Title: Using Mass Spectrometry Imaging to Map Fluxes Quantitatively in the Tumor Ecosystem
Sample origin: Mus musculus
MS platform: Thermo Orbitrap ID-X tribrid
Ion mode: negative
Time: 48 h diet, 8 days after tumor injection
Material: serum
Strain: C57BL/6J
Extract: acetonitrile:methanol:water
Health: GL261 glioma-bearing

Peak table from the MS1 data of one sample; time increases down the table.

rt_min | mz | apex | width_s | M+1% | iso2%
13.83 | 230.947 | 1.8e4 | 18 | - | -
13.83 | 588.837 | 1.8e4 | 14 | - | -
13.83 | 522.864 | 1.7e4 | 16 | - | -
13.83 | 242.945 | 1.7e4 | 18 | - | -
13.83 | 312.917 | 1.5e4 | 14 | - | -
13.83 | 68.089 | 1.5e4 | 10 | - | -
13.83 | 495.842 | 1.4e4 | 14 | - | -
13.83 | 568.834 | 1.3e4 | 12 | - | -
13.83 | 771.745 | 1.3e4 | 16 | - | -
13.83 | 613.300 | 1.2e4 | 14 | - | -
13.83 | 415.858 | 1.1e4 | 16 | - | -
13.83 | 664.761 | 1.1e4 | 21 | - | -
13.83 | 585.798 | 1.1e4 | 23 | - | -
13.83 | 638.779 | 1.0e4 | 19 | - | -
13.83 | 627.789 | 9.6e3 | 18 | - | -
13.83 | 162.967 | 9.5e3 | 16 | - | -
13.83 | 683.441 | 9.5e3 | 14 | - | -
13.83 | 643.799 | 9.1e3 | 14 | - | -
13.83 | 100.217 | 9.0e3 | 16 | - | -
13.83 | 758.755 | 8.9e3 | 14 | - | -
13.83 | 480.854 | 8.7e3 | 14 | - | -
13.83 | 302.905 | 8.4e3 | 25 | - | -
13.83 | 83.725 | 8.0e3 | 18 | - | -
13.83 | 100.218 | 7.8e3 | 18 | - | -
13.83 | 666.282 | 7.7e3 | 14 | 74 | -
13.83 | 83.724 | 7.6e3 | 16 | - | -
13.83 | 335.398 | 7.5e3 | 10 | - | -
13.83 | 886.727 | 7.5e3 | 17 | - | -
13.83 | 663.807 | 6.9e3 | 14 | - | -
13.83 | 394.365 | 6.3e3 | 12 | 78 | -
13.83 | 73.727 | 6.3e3 | 18 | - | -
13.83 | 281.251 | 6.1e3 | 12 | - | -
13.83 | 67.232 | 6.0e3 | 18 | - | -
13.83 | 574.806 | 5.9e3 | 18 | - | -
13.83 | 73.726 | 5.8e3 | 16 | - | -
13.83 | 707.774 | 5.4e3 | 14 | - | -
13.83 | 580.313 | 5.3e3 | 16 | - | -
13.83 | 188.930 | 5.3e3 | 14 | - | -
13.83 | 754.086 | 5.2e3 | 8 | - | -
13.83 | 269.961 | 5.2e3 | 12 | - | -
13.83 | 864.721 | 5.1e3 | 10 | - | -
13.83 | 82.974 | 5.0e3 | 16 | - | -
13.83 | 274.925 | 5.0e3 | 18 | - | -
13.83 | 454.352 | 4.9e3 | 8 | 79 | -
13.83 | 648.120 | 4.8e3 | 10 | - | -
13.83 | 86.972 | 4.5e3 | 12 | - | -
13.83 | 877.708 | 4.4e3 | 16 | - | -
13.83 | 300.923 | 4.3e3 | 21 | - | -
13.83 | 286.891 | 4.3e3 | 14 | - | -
13.83 | 897.703 | 4.1e3 | 17 | - | -
13.83 | 127.001 | 3.9e3 | 14 | - | -
13.83 | 694.808 | 3.8e3 | 12 | - | -
13.83 | 203.988 | 3.5e3 | 16 | - | -
13.83 | 267.903 | 3.5e3 | 19 | - | -
13.83 | 492.824 | 3.4e3 | 23 | - | -
13.83 | 91.971 | 3.0e3 | 12 | - | -
13.87 | 356.905 | 1.2e5 | 14 | 4 | -
13.87 | 393.865 | 8.7e4 | 21 | - | -
13.87 | 320.888 | 5.1e4 | 23 | - | -
13.87 | 340.882 | 5.1e4 | 18 | 7 | -
13.87 | 378.887 | 4.5e4 | 14 | - | -
13.87 | 440.886 | 4.1e4 | 16 | - | -
13.87 | 400.857 | 3.5e4 | 12 | - | -
13.87 | 446.846 | 3.4e4 | 18 | - | -
13.87 | 334.888 | 3.0e4 | 12 | - | -
13.87 | 256.929 | 2.8e4 | 21 | - | -
13.87 | 654.789 | 2.6e4 | 16 | 14 | -
13.87 | 294.895 | 2.3e4 | 16 | - | -
13.87 | 268.919 | 2.3e4 | 14 | - | -
13.87 | 325.904 | 2.3e4 | 14 | - | -
13.87 | 355.902 | 2.2e4 | 14 | - | -
13.87 | 295.408 | 2.1e4 | 18 | - | -
13.87 | 468.842 | 2.1e4 | 16 | - | -
13.87 | 526.829 | 1.9e4 | 12 | - | -
13.87 | 468.856 | 1.8e4 | 16 | - | -
13.87 | 558.797 | 1.7e4 | 23 | - | -
13.87 | 347.875 | 1.7e4 | 14 | - | -
13.87 | 431.868 | 1.7e4 | 14 | - | -
13.87 | 144.979 | 1.7e4 | 14 | - | -
13.87 | 250.942 | 1.6e4 | 18 | - | -
13.87 | 738.758 | 1.4e4 | 16 | - | -
13.87 | 510.833 | 1.3e4 | 14 | - | -
13.87 | 537.834 | 1.2e4 | 16 | - | -
13.87 | 315.402 | 1.2e4 | 14 | 47 | -
13.87 | 452.832 | 1.2e4 | 30 | - | -
13.87 | 166.994 | 1.1e4 | 18 | - | -
13.87 | 173.424 | 1.0e4 | 12 | - | -
13.87 | 181.011 | 8.9e3 | 16 | - | -
13.87 | 605.793 | 8.6e3 | 18 | - | -
13.87 | 560.318 | 8.3e3 | 14 | 67 | -
13.87 | 844.726 | 7.5e3 | 12 | - | -
13.87 | 374.369 | 7.4e3 | 12 | - | -
13.87 | 264.929 | 6.8e3 | 28 | - | -
13.87 | 309.951 | 6.7e3 | 21 | - | -
13.87 | 228.919 | 6.6e3 | 12 | - | -
13.87 | 457.850 | 6.5e3 | 12 | - | -
13.87 | 334.920 | 6.5e3 | 12 | - | -
13.87 | 228.922 | 6.4e3 | 21 | - | -
13.87 | 512.853 | 5.7e3 | 18 | - | -
13.87 | 203.986 | 5.7e3 | 18 | - | -
13.87 | 228.956 | 5.7e3 | 21 | - | -
13.87 | 67.231 | 5.6e3 | 16 | - | -
13.87 | 499.829 | 5.5e3 | 18 | - | -
13.87 | 144.980 | 5.4e3 | 13 | - | -
13.87 | 168.975 | 5.3e3 | 12 | - | -
13.87 | 532.814 | 5.2e3 | 19 | - | -
13.87 | 686.281 | 4.9e3 | 8 | - | -
13.87 | 527.330 | 4.8e3 | 14 | - | -
13.87 | 680.771 | 4.5e3 | 19 | - | -
13.87 | 563.815 | 4.3e3 | 12 | - | -
13.87 | 228.947 | 4.0e3 | 18 | - | -
13.87 | 557.844 | 4.0e3 | 12 | - | -
13.87 | 522.326 | 3.9e3 | 19 | 62 | -
13.87 | 303.903 | 3.5e3 | 12 | - | -
13.87 | 91.972 | 3.3e3 | 8 | - | -
13.87 | 308.917 | 2.9e3 | 14 | - | -
13.90 | 140.978 | 1.1e5 | 18 | - | -
13.90 | 99.007 | 6.9e4 | 25 | - | -
13.90 | 96.988 | 5.7e4 | 23 | - | -
13.90 | 228.926 | 3.2e4 | 19 | - | -
13.90 | 138.999 | 2.3e4 | 21 | - | -
13.90 | 268.917 | 2.2e4 | 18 | - | -
13.90 | 84.991 | 1.8e4 | 25 | - | -
13.90 | 362.877 | 1.0e4 | 18 | - | -
13.90 | 268.915 | 8.7e3 | 17 | - | -
13.90 | 367.895 | 8.4e3 | 12 | - | -
13.90 | 287.902 | 8.4e3 | 16 | - | -
13.90 | 404.868 | 8.1e3 | 18 | - | -
13.90 | 188.933 | 7.8e3 | 17 | - | -
13.90 | 269.958 | 7.2e3 | 18 | - | -
13.90 | 414.869 | 7.2e3 | 18 | - | -
13.90 | 372.870 | 5.9e3 | 16 | - | -
13.90 | 274.927 | 5.0e3 | 10 | - | -
13.90 | 82.975 | 4.5e3 | 10 | - | -
13.90 | 352.873 | 4.3e3 | 23 | - | -
13.90 | 152.978 | 4.2e3 | 21 | - | -
13.90 | 124.983 | 3.1e3 | 19 | - | -
13.94 | 162.963 | 2.8e4 | 21 | - | -
13.94 | 228.938 | 2.8e4 | 21 | - | -
13.94 | 189.943 | 2.6e4 | 18 | 21 | -
13.94 | 167.961 | 2.0e4 | 23 | - | -
13.94 | 268.932 | 1.9e4 | 21 | - | -
13.94 | 141.017 | 4.8e3 | 21 | - | -
13.94 | 605.807 | 4.0e3 | 12 | - | -
13.94 | 286.908 | 3.5e3 | 23 | - | -
13.97 | 162.964 | 4.1e4 | 19 | - | -
13.97 | 100.988 | 2.8e4 | 13 | - | -
13.97 | 188.945 | 2.7e4 | 17 | - | -
13.97 | 228.941 | 2.6e4 | 19 | - | -
13.97 | 166.962 | 2.3e4 | 19 | - | -
13.97 | 100.987 | 2.1e4 | 19 | - | -
13.97 | 144.979 | 1.8e4 | 21 | - | -
13.97 | 122.970 | 1.8e4 | 9 | - | -
13.97 | 188.946 | 1.7e4 | 23 | - | -
13.97 | 166.961 | 1.6e4 | 11 | - | -
13.97 | 166.962 | 1.5e4 | 11 | - | -
13.97 | 228.943 | 1.3e4 | 17 | - | -
13.97 | 162.966 | 1.3e4 | 17 | - | -
13.97 | 122.970 | 1.3e4 | 21 | - | -
13.97 | 278.900 | 9.9e3 | 28 | - | -
13.97 | 188.947 | 9.7e3 | 14 | - | -
13.97 | 100.988 | 9.1e3 | 19 | - | -
13.97 | 166.964 | 9.0e3 | 17 | - | -
13.97 | 122.971 | 7.2e3 | 13 | - | -
13.97 | 256.959 | 3.4e3 | 37 | - | -
14.00 | 218.921 | 3.9e4 | 32 | - | -
14.00 | 522.807 | 2.3e4 | 11 | - | -
14.00 | 408.855 | 2.1e4 | 11 | - | -
14.00 | 355.873 | 2.1e4 | 9 | - | -
14.00 | 375.869 | 1.6e4 | 9 | - | -
14.00 | 628.772 | 1.5e4 | 9 | - | -
14.00 | 840.701 | 1.2e4 | 9 | - | -
14.00 | 500.825 | 1.1e4 | 11 | - | -
14.00 | 562.800 | 1.1e4 | 9 | - | -
14.00 | 264.926 | 7.6e3 | 32 | - | -
14.00 | 278.902 | 6.1e3 | 32 | - | -
14.00 | 344.872 | 5.1e3 | 28 | - | -
14.04 | 350.871 | 1.1e5 | 9 | - | -
14.04 | 416.843 | 8.5e4 | 9 | - | -
14.04 | 456.835 | 2.0e4 | 11 | - | -
14.04 | 256.918 | 1.7e4 | 20 | - | -
14.04 | 284.898 | 1.5e4 | 9 | - | -
14.04 | 288.895 | 1.0e4 | 11 | - | -
14.04 | 246.904 | 5.6e3 | 11 | - | -
14.04 | 196.945 | 5.6e3 | 9 | - | -
14.04 | 196.942 | 5.2e3 | 14 | - | -
14.04 | 381.854 | 4.9e3 | 9 | - | -
14.04 | 125.900 | 3.4e3 | 13 | - | -
14.04 | 438.849 | 2.9e3 | 11 | - | -
14.08 | 178.934 | 3.9e4 | 9 | - | -
14.08 | 94.993 | 2.6e4 | 9 | - | -
14.08 | 432.816 | 1.7e4 | 9 | - | -
14.08 | 366.844 | 1.7e4 | 11 | - | -
14.08 | 380.851 | 1.1e4 | 9 | - | -
14.08 | 446.823 | 1.1e4 | 9 | - | -
14.08 | 340.859 | 1.0e4 | 9 | - | -
14.08 | 256.920 | 9.1e3 | 22 | - | -
14.08 | 394.885 | 5.1e3 | 16 | - | -
14.08 | 206.911 | 5.1e3 | 9 | - | -
14.08 | 266.914 | 3.1e3 | 11 | - | -
